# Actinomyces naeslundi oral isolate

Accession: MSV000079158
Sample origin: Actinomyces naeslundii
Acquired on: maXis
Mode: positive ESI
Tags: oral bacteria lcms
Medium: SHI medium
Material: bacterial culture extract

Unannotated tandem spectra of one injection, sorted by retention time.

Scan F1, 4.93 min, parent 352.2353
M/Z	int
352.2320	999
340.0174	19
327.2298	15
313.1964	16
310.2056	20
309.2039	18
307.9524	18
296.9603	17
295.0053	24
294.2110	36
293.2000	45
292.1999	174
291.1961	17
291.1214	16
290.9822	20
275.2485	19
267.1633	20
250.1955	32
249.1915	105
242.9199	19
235.1326	15
228.9062	19
220.9492	23
209.9518	19
187.1402	18
184.0710	15
176.0704	22
101.0377	17

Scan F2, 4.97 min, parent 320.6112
M/Z	int
318.1434	889
299.0904	944
292.0865	807
289.1011	972
288.0666	903
283.0858	917
271.0188	903
268.9945	985
265.0887	780
261.1599	875
259.1033	821
258.1775	999
255.9757	711
235.1326	793
228.0939	752
221.0912	739
201.9382	739
184.9902	903
184.0872	889
183.9738	944
178.1335	657
173.9877	698
172.0245	725
169.0151	698
162.0914	670
145.0438	917
144.0819	766
133.0063	917

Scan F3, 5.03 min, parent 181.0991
M/Z	int
181.0958	999
177.0514	94
169.8958	101
169.0046	58
165.0237	69
162.0355	72
160.0328	50
157.9750	54
153.1003	84
148.0746	69
146.9724	52
145.0485	75
143.0707	76
142.9493	91
141.9552	144
140.9578	88
135.1031	83
126.0689	68
125.9726	66
125.0715	527
121.0912	105
116.0551	65
108.0820	70
101.0057	66
100.9317	54
98.0553	61
97.9668	79
97.0783	91

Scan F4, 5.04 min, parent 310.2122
M/Z	int
308.1409	87
300.0548	99
299.1178	90
291.9878	100
290.2255	89
289.1619	100
288.1272	86
281.1150	190
272.1173	87
271.0875	86
267.1566	97
261.0923	87
254.1036	75
253.9704	89
253.0641	93
250.1788	999
232.1059	84
231.0882	80
227.0520	96
223.0098	74
210.8610	94
207.1209	81
178.9073	84
161.1223	75
151.0879	91
149.1056	90
146.0569	78
132.9282	74

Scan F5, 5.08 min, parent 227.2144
M/Z	int
212.1869	46
211.1902	206
210.1841	999
203.1333	45
202.0569	56
194.0887	39
193.1570	42
192.9757	41
186.9768	44
185.9604	44
184.9279	48
181.0744	72
175.1420	39
168.1391	42
165.0643	44
157.0758	48
154.0579	39
151.1173	43
142.9731	39
141.0028	61
130.0642	38
117.9582	53
109.0982	44
108.0903	38
107.0870	42
105.9409	40
101.9540	48
97.9647	43

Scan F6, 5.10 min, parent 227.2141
M/Z	int
227.2122	161
225.1100	69
211.1879	109
210.1852	999
193.9889	78
186.9551	65
184.1149	76
182.0998	83
182.0595	92
181.0794	70
175.1471	70
166.9592	74
164.9109	72
163.9441	67
159.0174	63
156.9886	94
155.0694	67
145.9343	70
135.9488	78
134.9782	70
128.9838	65
128.9521	69
117.9603	65
115.9651	135
109.1044	116
101.9514	222
97.9864	65
97.0999	89

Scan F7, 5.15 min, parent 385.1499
M/Z	int
385.1467	999
362.0285	141
360.2550	214
355.2259	122
353.0237	169
349.0452	113
344.0364	116
343.1990	120
341.0198	135
339.9769	133
334.1819	152
319.9623	120
310.6999	150
302.9333	111
299.1096	252
296.1946	178
282.9953	128
267.1273	116
260.9155	111
247.0659	130
222.1043	128
218.9921	135
213.0689	246
195.0631	173
194.9436	160
169.0719	113
125.0342	124
100.9977	124

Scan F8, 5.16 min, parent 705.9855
M/Z	int
705.9815	120
676.9326	65
668.8688	75
667.1765	62
645.0032	170
644.0078	999
630.3484	82
614.1647	69
602.0674	70
602.0177	98
595.3619	69
591.3964	74
585.9064	62
582.0032	88
552.5585	65
520.8280	75
516.8162	69
505.0484	82
497.9843	63
493.8759	77
491.9539	81
477.5559	73
456.0071	81
441.3126	77
408.8822	100
378.1613	67
373.0393	67
259.1023	84

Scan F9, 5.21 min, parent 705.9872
M/Z	int
684.1436	87
658.0933	84
645.2097	95
645.0062	213
644.0079	999
641.2324	76
623.3923	84
622.0266	99
620.9549	79
605.3091	91
593.5906	102
581.0706	76
564.0934	90
532.1663	85
519.5115	96
496.1207	82
487.6901	79
467.4762	91
376.9006	91
373.1314	93
364.2204	80
337.9835	76
301.1278	76
299.9306	72
252.1689	80
206.0510	85
181.0993	102
141.0686	93

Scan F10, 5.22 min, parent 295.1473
M/Z	int
295.1440	999
293.1621	71
293.1283	64
287.1213	119
267.1458	214
250.9442	70
250.1472	70
250.1175	62
247.0845	60
231.1063	61
223.1292	63
222.1287	112
219.0332	69
214.9204	69
206.0824	72
205.1026	72
204.0902	67
191.0122	74
165.0923	78
162.0887	89
148.1012	63
131.0751	69
130.0640	202
122.0853	62
121.0831	96
120.0814	829
113.0359	135
107.0828	63

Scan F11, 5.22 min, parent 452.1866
M/Z	int
452.1807	999
424.2023	88
413.2519	90
405.2151	88
400.9608	106
394.0410	127
387.2284	97
381.7767	88
369.0944	106
365.9011	88
359.2516	114
349.0674	88
339.1025	108
319.0764	140
317.9079	104
313.0792	85
301.0207	90
257.0944	85
251.1335	130
242.0595	128
222.1220	94
210.9245	94
196.0463	101
186.0906	139
182.0889	114
181.0966	113
157.0708	101
136.9204	88

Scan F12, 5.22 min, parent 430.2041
M/Z	int
430.2008	115
400.4668	110
386.2304	111
385.1226	113
369.1594	111
349.9864	128
337.1205	102
301.1051	110
299.1053	215
289.1618	113
286.0735	89
282.9684	115
280.9433	100
272.1074	113
271.1131	96
250.9536	96
240.1392	104
234.0503	91
229.1529	999
229.0686	100
202.0538	94
192.9452	111
183.1189	96
175.0655	104
174.0572	172
149.0521	106
141.0142	98
139.1275	106

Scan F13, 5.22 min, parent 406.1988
M/Z	int
406.1933	999
381.0849	105
369.9934	114
368.2498	99
367.2728	94
351.0073	105
339.2158	110
338.2616	105
333.2547	130
330.1014	142
329.2451	99
324.2160	96
315.1469	96
311.0296	108
308.1248	122
307.1241	264
295.6788	98
291.1245	112
289.0975	94
280.9099	108
280.0766	151
275.0568	98
268.0974	105
256.1061	96
237.1202	105
198.0793	94
195.0713	89
140.0375	98

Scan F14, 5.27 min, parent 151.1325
M/Z	int
151.1329	335
139.0666	36
137.1083	61
136.9996	35
136.1079	296
135.1036	999
134.9713	67
134.9389	20
134.0966	364
132.0760	29
132.0074	39
130.9668	36
126.9934	68
122.0975	55
120.0766	51
118.0079	46
110.0165	44
108.0820	55
97.9922	37
94.0646	29

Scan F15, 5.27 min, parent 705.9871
M/Z	int
686.9003	109
675.1473	117
648.0845	113
645.9937	107
645.0130	278
644.0120	999
640.7338	134
622.0281	148
617.3253	102
612.9225	94
603.0347	102
602.0461	136
602.0110	196
597.4859	96
590.5739	113
569.0391	98
529.5390	146
518.9494	105
459.0380	100
396.1853	102
390.2578	132
371.0585	113
352.8144	100
348.8779	105
261.1116	111
201.1018	92
190.9820	148
184.0763	125

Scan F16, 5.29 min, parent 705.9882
M/Z	int
705.9852	121
704.2789	76
683.9045	80
658.2263	92
645.0142	255
644.0082	999
631.2832	80
623.2881	93
623.0248	78
622.0253	81
602.0190	87
596.9120	87
586.9474	85
567.4831	126
564.8834	95
546.2658	99
476.9821	74
463.9503	126
459.1574	118
456.9086	113
435.3834	107
425.3798	93
410.9332	74
402.8722	93
299.9686	83
291.1281	106
274.9216	102
210.1392	83

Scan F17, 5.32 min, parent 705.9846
M/Z	int
671.2439	88
657.9814	95
648.1607	95
645.3315	90
645.1445	90
645.0070	208
644.4440	103
644.0078	999
643.8713	99
641.8983	99
623.7157	130
623.0201	84
618.1516	112
618.0872	156
602.0261	84
597.4667	124
582.0125	105
522.2780	93
511.9372	84
499.8960	116
458.8250	111
454.8351	84
432.1381	99
407.1377	132
237.1204	88
184.0737	116
174.0560	107
107.9683	103

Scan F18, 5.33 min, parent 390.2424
M/Z	int
390.2375	999
388.2837	136
379.0057	107
373.9650	251
371.7990	119
371.7682	112
360.0111	134
344.0993	112
333.0443	122
331.9511	149
325.0159	121
278.1557	142
277.1539	303
274.1662	164
273.1579	281
233.1501	172
231.1462	384
229.0971	167
226.9082	124
219.9504	112
188.1412	539
184.0752	106
159.0946	111
132.0811	723
129.0697	107
120.0782	180
105.0701	114
100.9877	116

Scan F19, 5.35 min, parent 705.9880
M/Z	int
705.9830	186
703.8408	110
668.9205	112
648.4040	112
646.0193	190
645.0193	410
644.0037	999
619.1713	115
617.1426	110
602.0147	166
590.1342	164
578.5115	151
575.9583	115
572.8865	132
541.6708	110
537.1550	132
536.2052	122
477.9911	122
455.2979	122
454.3429	107
437.2126	169
399.4085	117
396.8988	130
364.8134	147
362.4416	156
293.1692	112
184.0710	127
107.9641	110

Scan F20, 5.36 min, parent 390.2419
M/Z	int
390.2369	737
373.1701	480
372.1405	448
360.2436	474
350.9926	455
349.0075	621
340.0182	519
338.3753	410
288.9353	397
287.9382	429
247.9332	692
246.1690	378
232.2485	500
230.1021	679
229.0947	557
228.9178	429
204.9841	442
188.1399	890
185.0741	500
184.0736	999
183.0921	474
149.0692	506
149.0257	698
147.0641	378
131.0652	429
130.0687	429
125.0676	442

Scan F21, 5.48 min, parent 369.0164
M/Z	int
367.1433	513
359.0055	599
358.0032	764
356.9571	521
355.1246	539
349.0016	599
348.0049	634
338.9964	999
330.8613	513
330.0545	504
327.1684	513
325.1916	617
322.1446	565
320.9776	513
298.9423	652
292.9407	556
226.9351	617
209.1249	521
172.0218	556

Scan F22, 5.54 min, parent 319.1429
M/Z	int
319.1389	999
317.2165	54
279.1368	60
277.1297	147
258.1966	55
254.1798	48
232.1292	83
231.1228	146
224.9488	59
216.1037	51
203.1267	122
196.9187	59
176.1203	50
176.0751	53
175.1130	73
164.0686	53
164.0447	95
163.0621	191
151.0806	58
147.0641	54
147.0351	95
146.0337	445
138.0663	53
136.0529	51
135.0613	57
121.0606	68
118.0415	51
108.0542	140

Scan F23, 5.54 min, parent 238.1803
M/Z	int
238.1788	999
221.9471	89
218.0096	54
204.0391	52
203.9595	36
199.1142	39
199.0806	82
184.0277	109
182.0219	97
180.0778	92
179.1070	54
163.1191	70
158.0576	83
154.9667	86
149.1324	65
138.9446	70
135.0083	73
134.9455	36
123.1166	77
112.8910	97
109.0836	107
97.9903	77
95.0827	76

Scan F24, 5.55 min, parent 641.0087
M/Z	int
641.0024	999
631.1832	309
628.9601	333
613.0358	303
603.0542	291
602.0226	381
570.0698	375
562.2140	351
559.7958	279
541.1751	357
497.4471	297
496.7061	327
494.8937	315
476.8386	375
452.0041	303
397.1048	279
383.1625	279
368.0324	406
363.0441	303
331.6582	769
329.2452	297
307.9837	339
300.0755	412
256.0903	315
252.1121	309
238.1818	309
226.1982	309
181.0967	333

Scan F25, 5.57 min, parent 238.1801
M/Z	int
238.1770	999
236.1629	101
231.9634	43
227.9346	45
225.0921	46
218.9362	40
216.0891	47
201.9465	61
199.0890	44
198.0373	31
197.0946	42
196.0483	38
195.0770	34
194.9464	38
191.0260	57
182.9225	33
179.0058	51
173.1198	42
167.0309	39
164.0711	40
158.9699	39
158.9448	35
152.9503	37
138.0990	42
134.0227	47
128.0610	43
121.0626	42
101.9499	35

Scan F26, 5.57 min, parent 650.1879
M/Z	int
648.3834	454
648.1812	999
620.1654	454
606.5977	439
605.1526	484
602.0651	416
590.1613	424
577.1335	454
563.2668	424
556.9272	462
555.1442	696
554.8204	424
533.1034	447
531.1332	772
519.1453	772
519.0264	522
501.1202	431
485.1007	507
474.2217	507
462.2501	431
451.0991	447
371.9561	500
360.9275	507
347.0292	447
311.8656	469
293.1315	484
245.1053	454
215.1452	522

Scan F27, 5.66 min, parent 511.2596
M/Z	int
509.0097	137
495.3187	154
480.0729	118
432.2454	131
403.9353	110
385.9489	135
380.1578	382
369.9322	118
361.6537	145
343.1657	110
325.9025	112
317.0533	112
306.1039	123
283.1526	164
283.1075	999
258.0941	133
257.1204	108
256.1181	183
255.1140	623
230.1513	216
229.1583	183
228.1202	208
227.1164	924
204.0504	120
181.0967	106
150.0670	118
130.0626	430
120.0837	108

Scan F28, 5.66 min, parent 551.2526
M/Z	int
551.2444	999
533.2410	133
531.3081	83
485.1444	93
463.0119	80
457.2530	84
455.3910	83
449.9753	95
440.0844	109
439.1703	243
438.1577	246
437.1832	99
420.1502	291
419.1627	81
408.2023	78
397.4101	92
342.1136	110
341.1117	107
331.2234	77
323.1061	196
305.0841	135
295.1022	119
293.8542	77
286.0533	83
263.1221	75
205.1369	90
194.0498	87
108.0406	87

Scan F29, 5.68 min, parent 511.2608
M/Z	int
511.2590	83
461.0570	84
443.1414	88
440.8068	70
380.1606	242
359.2469	72
345.0190	64
344.1213	88
340.6634	68
338.3752	74
312.1117	72
301.0692	69
284.1082	108
283.1096	703
256.1161	270
255.1120	625
235.0196	72
230.1679	84
229.1521	208
228.1256	119
227.1179	999
226.8302	80
212.0765	84
197.0359	79
152.0606	64
143.0588	77
134.0572	65
130.0648	115

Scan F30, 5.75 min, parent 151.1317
M/Z	int
151.1307	228
149.1154	19
148.1115	36
137.0928	18
136.8948	12
136.8436	27
136.1071	208
135.1039	999
135.0013	30
134.9389	15
134.8580	18
134.0968	305
132.0097	19
128.0182	26
122.0973	27
122.0566	15
121.0823	30
120.1065	26
120.0806	185
109.0982	24
107.0732	21
105.0599	29

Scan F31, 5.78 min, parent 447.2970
M/Z	int
447.2917	999
434.4786	104
428.1343	97
424.8997	95
420.1910	125
418.4346	114
407.8005	108
406.0541	108
404.0074	100
396.4230	127
391.1115	123
389.0793	83
386.8880	131
383.1080	93
375.8969	112
363.1996	87
314.2213	106
301.9746	83
266.9518	119
256.2241	89
252.0647	93
249.1285	102
237.1632	93
222.0954	87
187.0285	89
156.0847	104
144.0794	99
107.9620	110

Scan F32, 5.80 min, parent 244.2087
M/Z	int
244.2066	999
231.1034	125
220.0300	99
219.0776	106
207.1409	121
198.2222	101
198.0934	88
196.1793	129
196.0121	97
192.9730	106
186.1287	127
184.8900	118
181.1208	120
179.9843	110
174.0612	103
172.1086	120
166.0783	133
163.0047	103
160.0580	120
148.0625	99
142.9422	110
141.0308	121
132.9627	112
130.9622	93
128.9544	134
127.0092	110
109.0151	84
103.0602	123

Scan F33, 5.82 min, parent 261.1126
M/Z	int
261.1086	999
259.1449	73
258.0874	63
257.9184	73
244.0874	66
243.1059	77
232.9404	75
229.0909	65
222.0182	70
215.9779	73
215.9194	62
212.1142	63
204.0533	73
202.9404	58
201.9380	77
193.0005	87
187.1401	72
187.0258	63
184.0412	84
173.1067	69
165.0029	59
161.1093	58
160.9859	58
150.9827	73
149.1008	59
144.0770	62
121.0430	75
101.9499	98

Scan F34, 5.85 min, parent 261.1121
M/Z	int
261.1098	999
259.1343	161
243.1090	115
239.0364	71
235.0074	67
229.1048	74
220.0684	80
219.1099	68
218.0507	71
208.9177	106
207.9265	95
205.1151	65
201.1018	65
199.0665	67
198.0709	74
197.0164	61
195.1270	106
189.0397	76
187.9250	83
184.9440	74
180.9200	77
161.0970	73
156.9486	82
146.0690	55
139.0056	67
125.0564	88
108.9901	74
101.9479	76

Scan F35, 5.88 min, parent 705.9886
M/Z	int
705.9786	109
685.2113	85
666.1590	85
650.7216	87
645.0113	251
644.0087	999
640.1344	85
622.1607	79
618.1512	77
613.9921	77
609.1786	95
602.9911	77
546.4425	80
516.1694	87
502.7164	89
481.2117	82
465.0826	115
452.2326	79
446.9199	80
440.9322	105
436.0023	77
405.0440	105
352.9677	102
351.2274	87
349.1568	85
342.1527	74
190.0042	80
184.0709	74

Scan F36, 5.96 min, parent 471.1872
M/Z	int
471.1848	999
452.2453	77
425.9053	80
423.3545	91
422.0942	117
409.6754	82
407.1656	117
404.2114	111
396.2407	93
376.0859	77
356.2393	77
342.0901	94
328.1474	82
317.3121	80
299.1118	85
290.9549	83
284.9874	106
282.1154	79
281.0945	150
270.9499	82
260.9026	90
243.0842	82
239.0795	93
233.0619	82
213.0660	88
195.0622	141
168.1958	90
109.9918	80

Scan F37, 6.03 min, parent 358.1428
M/Z	int
358.1383	558
342.1859	97
341.1343	251
340.1293	705
324.0980	93
313.1261	121
309.0849	100
299.1282	111
298.1169	208
296.1075	171
295.1033	378
294.9608	100
293.9465	99
267.1137	197
254.1062	139
253.0954	999
235.0868	97
227.1128	92
225.1041	215
224.0990	113
210.0726	102
197.1068	126
197.0779	97
174.0495	99
170.0256	107
159.0650	99
133.0269	109
120.0838	121

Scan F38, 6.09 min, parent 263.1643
M/Z	int
263.1613	999
261.1327	71
261.1020	92
252.1311	76
248.1212	71
245.1458	76
239.1627	102
238.0713	106
234.0657	139
232.1211	112
221.9294	81
220.0419	102
215.0635	96
205.9540	83
203.0879	112
194.0582	111
185.0957	116
182.9144	68
179.9630	107
172.1053	102
154.0476	86
149.1300	102
135.0046	81
131.9754	92
127.0159	111
121.0650	99
107.0479	76
95.9521	76

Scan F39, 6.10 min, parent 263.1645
M/Z	int
263.1620	999
261.1295	136
261.1238	90
253.1053	90
252.1090	83
249.1254	55
247.1285	90
246.0815	85
243.1680	65
219.0864	69
213.0571	79
200.9325	60
198.1298	90
192.0838	67
187.1426	88
184.9603	69
180.9521	69
178.0618	75
177.9556	62
175.1473	63
165.1665	63
164.9492	92
163.9335	70
148.9453	90
148.0262	95
146.0113	73
125.1321	69
108.0655	62

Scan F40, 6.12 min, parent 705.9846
M/Z	int
705.9749	175
703.3444	103
688.1841	142
678.8344	103
645.0137	195
644.2095	110
644.0064	999
636.2734	101
618.0030	99
617.1375	220
616.1837	99
606.4557	145
580.9600	115
571.6913	117
560.7333	115
536.2235	110
457.1596	103
455.4973	140
445.2177	115
437.0045	101
420.9097	154
370.9168	110
356.9685	119
328.9817	147
316.1222	103
294.2230	126
279.1051	108
134.9967	108

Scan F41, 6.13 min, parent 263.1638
M/Z	int
263.1627	999
261.1311	131
255.0943	100
248.0459	158
247.2441	116
247.1659	102
238.9542	116
232.0906	120
229.1078	102
221.9203	131
220.0949	136
219.9414	98
215.9925	98
198.1213	140
197.9702	205
188.9248	125
179.0190	109
175.1472	125
174.9365	131
173.0621	125
163.1089	109
161.1323	134
159.0198	160
158.9294	113
150.9509	129
141.0237	118
137.9773	154
128.9882	113

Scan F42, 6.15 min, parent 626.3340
M/Z	int
626.3327	168
624.0284	729
623.0296	999
622.0234	211
559.0190	141
540.9988	165
511.2650	185
457.9820	91
456.9824	74
414.9754	92
398.1812	224
395.9725	104
393.9687	104
351.9569	95
333.9635	75
331.9515	124
327.2060	85
326.2048	204
274.1342	114
273.1332	347
269.9353	87
247.9320	72
212.1549	72
211.1466	77
188.0447	106
184.1510	94
183.1490	289
116.0722	106

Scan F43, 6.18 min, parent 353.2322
M/Z	int
353.2282	999
348.0160	94
337.3947	109
336.9489	101
336.2478	96
334.6513	106
330.1087	90
319.1511	125
317.2057	96
304.9873	90
296.9772	111
292.9134	111
286.1678	90
271.9105	97
257.9950	102
253.1443	108
238.0712	109
230.1537	94
229.9883	120
228.0907	114
211.0980	108
207.9494	113
165.0207	116
158.9596	89
140.8866	94
116.0701	108
107.9475	120
95.0826	111

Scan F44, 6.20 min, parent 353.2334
M/Z	int
353.2293	999
351.2172	70
333.1342	49
330.1557	60
328.0509	53
322.8486	52
318.9875	47
311.0837	45
303.0926	45
296.0485	59
294.1409	44
292.9406	43
287.1966	44
281.0734	51
273.1425	43
270.1183	59
262.1061	50
257.2412	44
238.0220	50
236.1314	46
232.9403	44
230.0818	43
229.9400	60
224.9010	45
215.0108	46
171.0443	52
155.1140	44
116.0637	45

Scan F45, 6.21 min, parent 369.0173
M/Z	int
362.2367	697
358.0182	504
354.9482	512
350.9992	487
350.2264	495
348.9994	999
340.0061	554
339.4082	529
334.0145	504
320.9312	504
307.1354	630
307.0762	613
306.0935	571
304.2311	554
299.1866	579
297.8799	504
247.9330	487
246.9907	638
230.9853	529
230.0848	520
212.9178	512
187.0121	495
183.0328	646
180.0376	520
175.9989	554
173.1067	588
167.9996	546
97.0312	579

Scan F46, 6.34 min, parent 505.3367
M/Z	int
505.3304	999
503.2791	122
503.0202	127
487.0754	136
463.7105	166
447.2947	117
440.8948	152
418.9072	155
409.8851	138
390.2344	162
383.0926	108
360.9919	129
354.9523	127
351.0561	131
350.9592	131
317.8585	124
309.1830	127
277.9295	192
265.1211	117
259.1313	110
249.9901	148
246.9881	122
229.9583	150
224.0990	110
183.9603	199
162.0888	124
135.0060	129
91.0549	178

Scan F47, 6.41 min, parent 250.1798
M/Z	int
250.1774	999
235.1660	145
233.2290	117
233.0467	145
228.0457	160
226.9111	120
215.0693	120
207.1466	177
207.1121	619
203.0595	130
202.9518	122
202.9319	122
194.1552	172
193.9639	162
186.9468	150
185.0632	122
170.0177	122
167.9894	135
156.0896	127
151.0561	175
149.0570	177
146.9989	120
137.0415	120
122.0216	145
121.0277	155
112.0341	137
108.9943	142
87.8997	125

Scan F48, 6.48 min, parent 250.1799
M/Z	int
250.1761	999
248.1401	72
239.1043	117
236.0613	93
233.1076	69
227.1151	108
220.9728	129
219.0806	142
215.0869	89
210.9710	81
208.0098	74
206.9377	94
206.0312	69
197.9562	103
197.0053	101
186.9442	101
184.0926	105
179.0431	103
166.9361	77
147.1124	74
146.9917	88
130.9577	124
130.0620	74
130.0370	76
112.0089	120
110.9750	93
108.0572	110
107.0891	117

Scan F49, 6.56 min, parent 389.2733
M/Z	int
387.0956	306
374.9677	290
371.2587	529
354.2482	386
353.2492	999
352.2428	441
347.1554	281
343.2802	315
335.2386	743
317.2277	382
285.1790	390
273.2019	264
260.2184	311
255.0977	260
251.9256	285
246.1065	311
245.1566	277
227.1395	332
206.0768	277
201.0511	269
197.1272	416
183.1164	395
181.1043	344
168.0694	260
155.0843	281
133.1016	269
131.0876	298
109.1003	281

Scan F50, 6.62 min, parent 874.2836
M/Z	int
874.2721	999
872.3599	63
872.2676	75
871.3240	54
870.3257	60
862.2540	80
846.2408	61
815.2411	89
801.2522	76
742.8841	78
721.2135	94
698.0140	64
648.3024	54
648.1771	87
633.2849	63
632.2036	60
618.1464	61
617.1622	63
555.4066	58
539.9443	67
536.0806	53
526.0963	58
518.2334	56
411.2035	54
251.1855	64
251.0263	62
250.1757	94
134.9991	72

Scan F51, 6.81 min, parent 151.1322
M/Z	int
151.1312	244
149.1202	23
148.1109	17
139.0572	17
137.1325	14
136.8366	11
136.1075	152
135.1040	999
135.0360	11
134.9459	25
134.0959	362
132.0026	26
123.0614	27
122.0964	52
121.0821	23
120.0798	167
119.0718	19
112.9862	33
110.9736	33
109.0837	17
108.0779	19
107.0754	22
95.0730	18
94.0762	23
89.9416	23
